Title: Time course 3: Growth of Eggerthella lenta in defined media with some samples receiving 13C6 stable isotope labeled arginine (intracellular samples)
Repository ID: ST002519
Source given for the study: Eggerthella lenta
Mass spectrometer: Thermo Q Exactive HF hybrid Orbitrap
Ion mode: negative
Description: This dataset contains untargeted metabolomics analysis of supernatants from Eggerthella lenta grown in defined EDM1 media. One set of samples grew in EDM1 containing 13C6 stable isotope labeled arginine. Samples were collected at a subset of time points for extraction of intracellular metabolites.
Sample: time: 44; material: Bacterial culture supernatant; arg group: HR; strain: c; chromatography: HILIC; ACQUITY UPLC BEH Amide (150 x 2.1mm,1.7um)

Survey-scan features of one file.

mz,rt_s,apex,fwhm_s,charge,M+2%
64.455,398,1.2e5,4,-,-
63.956,398,1.2e5,4,-,-
70.946,398,1.0e5,4,-,-
220.853,398,9.6e4,3,-,-
64.456,398,8.4e4,4,-,-
63.957,398,8.3e4,4,-,-
222.850,398,7.1e4,6,-,-
162.879,398,6.8e4,5,-,-
160.881,398,6.5e4,5,-,-
162.802,398,6.1e4,7,-,-
82.972,398,5.1e4,5,-,-
287.811,398,4.7e4,9,-,-
64.955,398,4.7e4,4,-,-
217.850,398,4.1e4,5,-,-
220.845,398,4.0e4,11,-,-
316.833,398,4.0e4,5,-,-
177.913,398,3.8e4,5,-,-
118.434,398,2.5e4,8,-,-
234.851,398,1.2e5,4,-,-
178.834,398,9.5e4,4,-,-
223.840,398,7.8e4,5,-,-
184.877,398,5.0e4,3,-,-
140.976,398,3.8e4,3,-,-
64.955,398,3.3e4,4,-,-
170.848,399,1.4e5,5,-,-
80.975,399,1.1e5,5,-,-
177.837,399,9.5e4,4,-,-
72.943,399,8.6e4,4,-,-
198.594,399,5.6e4,7,-,-
196.585,399,4.9e4,7,-,-
197.027,399,4.9e4,6,-,-
195.042,399,4.9e4,7,-,-
158.863,399,3.7e4,9,-,-
117.913,399,2.2e4,10,-,-
197.825,400,7.0e4,9,-,-
199.820,400,5.1e4,3,-,-
209.840,400,3.8e4,4,-,-
202.803,400,1.1e5,7,-,-
195.794,400,7.1e4,8,-,-
132.900,400,4.3e4,7,-,-
